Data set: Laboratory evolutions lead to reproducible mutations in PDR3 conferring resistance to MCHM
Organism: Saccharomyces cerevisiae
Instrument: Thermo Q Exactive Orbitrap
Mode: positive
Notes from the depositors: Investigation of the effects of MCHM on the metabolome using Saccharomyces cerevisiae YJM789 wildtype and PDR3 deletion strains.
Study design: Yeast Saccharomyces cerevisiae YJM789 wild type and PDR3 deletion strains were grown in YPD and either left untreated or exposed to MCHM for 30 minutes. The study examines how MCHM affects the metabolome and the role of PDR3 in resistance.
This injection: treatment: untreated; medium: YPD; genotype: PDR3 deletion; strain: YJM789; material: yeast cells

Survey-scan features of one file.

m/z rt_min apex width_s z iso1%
275.147 0.21 8.1e5 2 - -
314.218 0.21 6.1e5 2 - -
204.123 0.21 5.7e5 4 - -
167.118 0.21 5.0e5 2 - -
89.060 0.21 2.9e5 4 - -
130.065 0.21 1.9e5 5 - -
239.149 0.22 2.6e6 5 1 8
215.049 0.22 2.6e6 2 - -
169.097 0.22 2.4e6 2 - -
344.228 0.22 2.4e6 5 - -
131.534 0.22 2.4e6 3 - -
256.176 0.22 2.3e6 5 1 11
300.202 0.22 2.3e6 5 - -
388.254 0.22 2.1e6 5 - -
132.066 0.22 1.9e6 4 - -
245.096 0.22 1.9e6 7 - -
432.281 0.22 1.8e6 5 - -
261.131 0.22 1.2e6 5 - -
125.071 0.22 1.1e6 4 - -
110.021 0.22 1.0e6 3 - -
132.532 0.22 1.0e6 3 - -
305.158 0.22 7.5e5 5 - -
161.092 0.22 6.6e5 3 - -
156.066 0.22 6.5e5 2 - -
401.263 0.22 6.5e5 6 2 29
212.149 0.22 6.5e5 5 - -
349.184 0.22 5.5e5 6 - -
90.056 0.22 5.4e5 12 - -
283.175 0.22 5.3e5 6 - -
148.061 0.22 5.1e5 15 - -
144.102 0.22 5.0e5 6 - -
393.210 0.22 4.8e5 4 - -
229.065 0.22 4.5e5 2 - -
261.145 0.22 4.4e5 2 - -
129.103 0.22 4.2e5 4 - -
101.080 0.22 4.2e5 3 - -
146.118 0.22 4.1e5 5 - -
316.130 0.22 3.8e5 4 - -
182.985 0.22 3.3e5 4 - -
217.065 0.22 3.3e5 2 - -
379.249 0.22 3.0e5 3 - -
340.187 0.22 2.8e5 3 - -
114.055 0.22 2.7e5 3 - -
90.508 0.22 2.6e5 5 - -
423.777 0.22 2.4e5 5 - -
128.071 0.22 1.8e5 6 - -
321.131 0.22 1.5e5 5 - -
365.158 0.24 2.2e5 5 - -
155.082 0.25 2.2e6 3 - -
409.184 0.26 2.7e5 7 - -
165.066 0.26 2.3e5 3 - -
314.342 0.26 1.2e5 17 - -
453.398 0.26 8.9e4 3 - -
199.108 0.28 1.2e6 4 - -
497.236 0.28 3.2e5 8 - -
453.210 0.28 3.1e5 11 - -
541.262 0.28 2.6e5 6 - -
162.066 0.28 2.5e5 3 - -
104.071 0.28 2.5e5 4 - -
585.289 0.28 2.4e5 6 - -
629.315 0.28 2.3e5 6 - -
673.341 0.28 1.3e5 4 - -
201.124 0.28 1.1e5 5 - -
126.103 0.28 9.4e4 7 - -
196.108 0.29 1.3e6 3 - -
143.082 0.29 3.8e5 5 - -
183.113 0.29 3.6e5 5 - -
188.074 0.29 2.9e5 4 - -
267.078 0.29 2.7e5 10 - -
381.189 0.29 1.2e5 6 - -
173.129 0.31 1.3e6 5 - -
205.962 0.31 3.9e5 6 - -
137.071 0.31 3.7e5 3 - -
242.100 0.31 3.7e5 5 - -
195.111 0.31 2.7e5 3 - -
328.321 0.31 1.9e5 18 - -
202.108 0.31 1.6e5 7 - -
345.152 0.31 1.5e5 6 - -
336.117 0.31 1.5e5 4 - -
369.189 0.31 1.4e5 26 - -
272.259 0.31 1.3e5 15 - -
441.210 0.31 1.3e5 6 - -
116.082 0.31 1.3e5 16 - -
439.231 0.31 1.2e5 6 - -
157.109 0.31 1.2e5 16 - -
127.051 0.31 1.2e5 6 - -
411.199 0.31 1.1e5 5 - -
288.254 0.31 1.1e5 18 - -
97.077 0.31 1.1e5 15 - -
146.093 0.31 9.3e4 7 - -
441.189 0.31 8.9e4 15 - -
275.278 0.31 8.7e4 14 - -
84.045 0.32 8.0e5 5 - -
550.629 0.32 5.8e5 4 1 44
211.108 0.32 5.7e5 6 - -
525.304 0.32 3.8e5 9 1 34
189.988 0.32 3.6e5 5 - -
523.325 0.32 3.0e5 8 1 32
159.113 0.32 2.7e5 5 - -
174.014 0.32 2.6e5 6 - -
138.078 0.32 2.2e5 8 - -
201.033 0.32 2.2e5 5 - -
131.047 0.32 1.8e5 3 - -
247.129 0.32 1.2e5 5 - -
483.256 0.32 1.0e5 3 - -
467.262 0.32 9.0e4 5 - -
353.157 0.32 8.4e4 5 - -
144.066 0.33 1.5e6 6 - -
437.194 0.33 7.7e5 7 1 31
239.100 0.33 7.6e5 7 - -
125.083 0.33 6.1e5 9 - -
123.048 0.33 3.3e5 3 - -
579.387 0.33 2.6e5 28 1 35
443.226 0.33 1.8e5 7 - -
397.184 0.33 1.8e5 8 - -
569.382 0.33 1.8e5 6 - -
385.183 0.33 1.8e5 10 - -
258.078 0.33 1.7e5 5 - -
399.199 0.33 1.5e5 6 - -
341.158 0.33 1.4e5 6 - -
455.226 0.33 1.4e5 6 - -
380.180 0.33 1.4e5 3 - -
336.153 0.33 1.3e5 3 - -
499.252 0.33 1.3e5 8 - -
403.194 0.33 1.3e5 7 - -
415.194 0.33 1.3e5 7 - -
357.152 0.33 1.3e5 5 - -
413.178 0.33 1.2e5 6 - -
581.257 0.33 1.2e5 6 - -
387.199 0.33 1.0e5 4 - -
246.243 0.33 1.0e5 18 - -
172.061 0.33 9.9e4 6 - -
69.046 0.33 9.5e4 10 - -
314.171 0.33 9.0e4 4 - -
497.273 0.33 8.7e4 6 - -
355.173 0.33 8.4e4 4 - -
190.071 0.35 5.8e5 8 - -
170.093 0.35 5.0e5 4 - -
368.425 0.35 3.9e5 16 - -
102.056 0.35 2.5e5 6 - -
711.393 0.35 2.3e5 28 - -
211.069 0.35 1.9e5 5 - -
471.221 0.35 1.8e5 9 - -
397.220 0.35 1.8e5 10 - -
459.221 0.35 1.6e5 9 - -
188.958 0.35 1.5e5 40 - -
362.169 0.35 1.3e5 4 - -
322.138 0.35 1.3e5 9 - -
383.204 0.35 1.3e5 18 - -
237.085 0.35 1.3e5 5 - -
245.059 0.35 1.2e5 8 - -
310.138 0.35 1.2e5 5 - -
369.225 0.35 1.1e5 26 - -
375.346 0.35 9.7e4 16 - -
480.426 0.35 7.8e4 7 - -
185.092 0.36 2.0e6 3 - -
229.119 0.36 1.4e6 8 - -
280.137 0.36 1.2e6 4 - -
162.076 0.36 1.1e6 6 - -
228.135 0.36 9.6e5 6 - -
157.097 0.36 3.6e5 5 - -
176.038 0.36 3.5e5 14 - -
133.061 0.36 3.4e5 6 - -
212.090 0.36 2.6e5 14 - -
215.103 0.36 2.2e5 7 - -
302.306 0.36 1.8e5 21 - -
120.066 0.36 1.8e5 11 - -
254.111 0.36 1.4e5 10 - -
187.108 0.36 1.3e5 3 - -
324.202 0.36 9.1e4 18 - -
350.218 0.36 8.6e4 14 - -
217.119 0.37 7.1e5 7 - -
213.087 0.37 5.2e5 6 - -
189.087 0.37 2.4e5 5 - -
262.119 0.37 2.4e5 5 - -
236.096 0.37 2.0e5 6 - -
203.103 0.37 1.5e5 9 - -
134.081 0.37 1.4e5 16 - -
406.244 0.37 1.3e5 25 - -
186.076 0.37 1.3e5 3 - -
466.301 0.37 1.2e5 13 - -
126.067 0.37 1.2e5 15 - -
446.275 0.37 1.1e5 21 - -
390.212 0.37 1.1e5 29 - -
155.107 0.37 1.1e5 24 - -
395.168 0.37 1.1e5 6 - -
155.129 0.37 1.1e5 6 - -
422.384 0.37 1.1e5 30 - -
393.377 0.37 1.0e5 14 - -
156.077 0.37 9.9e4 12 - -
97.065 0.37 9.7e4 24 - -
410.275 0.37 9.5e4 6 - -
416.215 0.37 9.3e4 11 - -
438.270 0.37 8.9e4 6 - -
348.202 0.37 8.1e4 7 - -
147.077 0.39 9.2e5 6 - -
116.071 0.39 4.8e5 10 - -
232.129 0.39 2.0e5 12 - -
200.103 0.39 1.6e5 6 - -
257.051 0.39 1.5e5 3 - -
